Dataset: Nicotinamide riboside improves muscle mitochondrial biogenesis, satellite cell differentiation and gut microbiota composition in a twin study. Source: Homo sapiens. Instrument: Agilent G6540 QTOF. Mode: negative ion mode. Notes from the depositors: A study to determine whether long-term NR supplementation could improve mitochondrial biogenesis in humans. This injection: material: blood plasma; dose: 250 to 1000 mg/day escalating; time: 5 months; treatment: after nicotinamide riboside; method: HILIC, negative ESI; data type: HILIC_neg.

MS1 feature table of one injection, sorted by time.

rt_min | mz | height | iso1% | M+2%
5.83 | 240.991 | 8.0e2 | - | -
5.86 | 202.997 | 9.7e2 | - | -
5.86 | 322.990 | 9.0e2 | - | -
5.87 | 456.992 | 9.7e2 | - | -
5.87 | 709.004 | 9.3e2 | - | -
5.88 | 464.997 | 1.1e3 | - | -
5.88 | 605.001 | 8.5e2 | - | -
5.88 | 318.988 | 8.1e2 | - | -
5.89 | 600.996 | 8.8e2 | - | -
5.89 | 712.994 | 8.8e2 | - | -
5.89 | 370.995 | 8.6e2 | - | -
5.90 | 492.998 | 1.0e3 | - | -
5.90 | 719.003 | 1.0e3 | - | -
5.90 | 563.003 | 9.8e2 | - | -
5.90 | 300.992 | 9.8e2 | - | -
5.90 | 420.993 | 9.1e2 | - | -
5.90 | 372.996 | 8.6e2 | - | -
5.90 | 546.998 | 8.4e2 | - | -
5.91 | 569.001 | 8.2e2 | - | -
5.92 | 478.995 | 9.6e2 | - | -
5.92 | 455.001 | 9.0e2 | - | -
5.92 | 667.002 | 8.8e2 | - | -
5.92 | 618.999 | 8.3e2 | - | -
5.93 | 572.993 | 9.3e2 | - | -
5.93 | 484.997 | 9.1e2 | - | -
5.94 | 326.990 | 1.3e3 | - | -
5.94 | 135.030 | 9.7e2 | - | -
5.94 | 444.990 | 8.9e2 | - | -
5.94 | 506.995 | 8.2e2 | - | -
5.94 | 669.006 | 8.2e2 | - | -
5.95 | 186.039 | 1.1e3 | - | -
5.95 | 508.991 | 9.5e2 | - | -
5.95 | 729.002 | 8.6e2 | - | -
5.95 | 424.988 | 8.5e2 | - | -
5.95 | 334.992 | 8.0e2 | - | -
5.96 | 286.992 | 9.7e2 | - | -
5.96 | 585.003 | 8.4e2 | - | -
5.97 | 376.989 | 9.8e2 | - | -
5.97 | 488.994 | 8.7e2 | - | -
5.98 | 650.993 | 9.1e2 | - | -
5.98 | 659.000 | 8.5e2 | - | -
5.98 | 416.996 | 8.0e2 | - | -
5.99 | 350.991 | 9.2e2 | - | -
5.99 | 517.004 | 8.8e2 | - | -
5.99 | 464.992 | 8.5e2 | - | -
5.99 | 426.990 | 8.3e2 | - | -
5.99 | 615.003 | 8.1e2 | - | -
6.00 | 473.000 | 9.9e2 | - | -
6.00 | 518.997 | 9.2e2 | - | -
6.02 | 406.995 | 9.5e2 | - | -
6.02 | 388.997 | 8.5e2 | - | -
6.03 | 434.992 | 9.6e2 | - | -
6.03 | 418.994 | 9.0e2 | - | -
6.03 | 467.001 | 8.2e2 | - | -
6.05 | 396.996 | 9.2e2 | - | -
6.05 | 424.992 | 8.4e2 | - | -
6.06 | 390.998 | 1.1e3 | - | -
6.06 | 358.994 | 1.1e3 | - | -
6.06 | 482.994 | 8.9e2 | - | -
6.06 | 250.993 | 8.7e2 | - | -
6.06 | 502.998 | 8.4e2 | - | -
6.06 | 368.988 | 8.2e2 | - | -
6.06 | 458.991 | 8.1e2 | - | -
6.07 | 588.995 | 1.0e3 | - | -
6.07 | 636.996 | 1.0e3 | - | -
6.07 | 394.991 | 9.1e2 | - | -
6.07 | 578.998 | 9.0e2 | - | -
6.07 | 465.001 | 8.6e2 | - | -
6.07 | 719.006 | 8.4e2 | - | -
6.08 | 768.997 | 1.0e3 | - | -
6.08 | 488.995 | 8.9e2 | - | -
6.08 | 679.004 | 8.1e2 | - | -
6.09 | 386.992 | 1.1e3 | - | -
6.09 | 242.990 | 9.4e2 | - | -
6.09 | 685.004 | 8.5e2 | - | -
6.09 | 362.991 | 8.3e2 | - | -
6.09 | 498.999 | 8.0e2 | - | -
6.10 | 454.995 | 9.7e2 | - | -
6.12 | 298.997 | 9.2e2 | - | -
6.12 | 536.997 | 8.2e2 | - | -
6.13 | 504.999 | 9.1e2 | - | -
6.13 | 600.994 | 8.7e2 | - | -
6.13 | 543.001 | 8.4e2 | - | -
6.14 | 376.985 | 9.4e2 | - | -
6.14 | 384.997 | 8.9e2 | - | -
6.14 | 448.996 | 8.9e2 | - | -
6.14 | 360.991 | 8.7e2 | - | -
6.14 | 507.001 | 8.2e2 | - | -
6.14 | 603.000 | 8.1e2 | - | -
6.15 | 615.001 | 8.4e2 | - | -
6.15 | 292.988 | 8.1e2 | - | -
6.16 | 470.997 | 1.1e3 | - | -
6.16 | 548.999 | 9.2e2 | - | -
6.16 | 791.007 | 9.1e2 | - | -
6.17 | 490.992 | 9.1e2 | - | -
6.17 | 352.995 | 8.1e2 | - | -
6.18 | 423.001 | 9.7e2 | - | -
6.18 | 336.991 | 9.0e2 | - | -
6.18 | 394.990 | 8.4e2 | - | -
6.18 | 396.992 | 8.0e2 | - | -
6.19 | 440.993 | 1.0e3 | - | -
6.19 | 180.989 | 8.4e2 | - | -
6.19 | 376.990 | 8.3e2 | - | -
6.20 | 372.991 | 8.6e2 | - | -
6.20 | 599.002 | 8.2e2 | - | -
6.21 | 314.991 | 1.2e3 | - | -
6.21 | 699.001 | 8.3e2 | - | -
6.21 | 907.001 | 8.2e2 | - | -
6.21 | 597.003 | 8.0e2 | - | -
6.22 | 318.988 | 1.1e3 | - | -
6.22 | 436.995 | 8.9e2 | - | -
6.22 | 713.007 | 8.0e2 | - | -
6.24 | 637.002 | 1.1e3 | - | -
6.24 | 550.998 | 9.5e2 | - | -
6.24 | 429.002 | 9.2e2 | - | -
6.24 | 526.996 | 8.8e2 | - | -
6.24 | 546.994 | 8.7e2 | - | -
6.25 | 226.995 | 1.2e3 | - | -
6.25 | 415.002 | 9.9e2 | - | -
6.25 | 565.001 | 8.9e2 | - | -
6.25 | 416.992 | 8.8e2 | - | -
6.25 | 474.994 | 8.8e2 | - | -
6.25 | 334.989 | 8.6e2 | - | -
6.25 | 240.991 | 8.6e2 | - | -
6.25 | 388.994 | 8.5e2 | - | -
6.25 | 529.004 | 8.2e2 | - | -
6.25 | 503.002 | 8.0e2 | - | -
6.26 | 324.993 | 1.2e3 | - | -
6.26 | 170.990 | 1.1e3 | - | -
6.26 | 356.995 | 1.1e3 | - | -
6.26 | 332.998 | 9.9e2 | - | -
6.26 | 352.990 | 9.3e2 | - | -
6.26 | 446.996 | 9.0e2 | - | -
6.26 | 554.999 | 9.0e2 | - | -
6.26 | 127.050 | 8.9e2 | - | -
6.26 | 533.001 | 8.1e2 | - | -
6.26 | 663.002 | 7.9e2 | - | -
6.27 | 203.019 | 1.1e3 | - | -
6.27 | 552.997 | 9.2e2 | - | -
6.27 | 430.994 | 9.1e2 | - | -
6.27 | 259.002 | 8.7e2 | - | -
6.27 | 566.999 | 8.6e2 | - | -
6.27 | 628.999 | 8.5e2 | - | -
6.27 | 587.000 | 8.4e2 | - | -
6.27 | 675.009 | 8.2e2 | - | -
6.27 | 686.999 | 8.1e2 | - | -
6.28 | 308.998 | 1.1e3 | - | -
6.28 | 464.996 | 1.0e3 | - | -
6.28 | 452.996 | 9.5e2 | - | -
6.28 | 484.996 | 9.4e2 | - | -
6.28 | 389.000 | 9.0e2 | - | -
6.28 | 230.987 | 9.0e2 | - | -
6.28 | 455.000 | 8.9e2 | - | -
6.28 | 584.995 | 8.7e2 | - | -
6.28 | 451.000 | 8.4e2 | - | -
6.28 | 286.993 | 8.2e2 | - | -
6.28 | 482.999 | 8.0e2 | - | -
6.29 | 300.993 | 1.0e3 | - | -
6.29 | 374.990 | 1.0e3 | - | -
6.29 | 428.992 | 9.0e2 | - | -
6.29 | 382.998 | 8.8e2 | - | -
6.29 | 426.990 | 8.2e2 | - | -
6.30 | 414.995 | 8.6e2 | - | -
6.30 | 422.999 | 8.3e2 | - | -
6.31 | 456.992 | 1.0e3 | - | -
6.31 | 104.035 | 9.1e2 | - | -
6.31 | 411.001 | 8.4e2 | - | -
6.31 | 622.995 | 8.2e2 | - | -
6.31 | 262.995 | 8.2e2 | - | -
6.32 | 470.994 | 8.9e2 | - | -
6.32 | 373.000 | 8.6e2 | - | -
6.33 | 707.002 | 8.4e2 | - | -
6.34 | 537.001 | 8.0e2 | - | -
6.34 | 717.001 | 7.9e2 | - | -
6.35 | 681.001 | 8.7e2 | - | -
6.36 | 534.999 | 9.4e2 | - | -
6.36 | 506.991 | 8.3e2 | - | -
6.37 | 394.993 | 1.2e3 | - | -
6.37 | 131.046 | 1.1e3 | - | -
6.37 | 350.997 | 9.5e2 | - | -
6.38 | 314.990 | 9.6e2 | - | -
6.38 | 450.991 | 9.1e2 | - | -
6.38 | 711.996 | 9.0e2 | - | -
6.40 | 1033.992 | 1.0e3 | - | -
6.40 | 1057.999 | 1.0e3 | - | -
6.40 | 494.992 | 8.8e2 | - | -
6.40 | 422.997 | 8.8e2 | - | -
6.41 | 538.997 | 8.8e2 | - | -
6.41 | 302.991 | 8.5e2 | - | -
6.42 | 1382.026 | 1.0e3 | 130 | 64
6.42 | 388.999 | 9.5e2 | - | -
6.42 | 291.084 | 8.9e2 | - | -
6.42 | 655.000 | 8.6e2 | - | -
6.42 | 516.997 | 8.5e2 | - | -
6.42 | 402.993 | 8.2e2 | - | -
6.43 | 727.002 | 8.7e2 | - | -
6.43 | 232.934 | 8.1e2 | - | -
6.43 | 601.005 | 8.0e2 | - | -
6.44 | 391.000 | 9.8e2 | - | -
6.44 | 252.994 | 9.4e2 | - | -
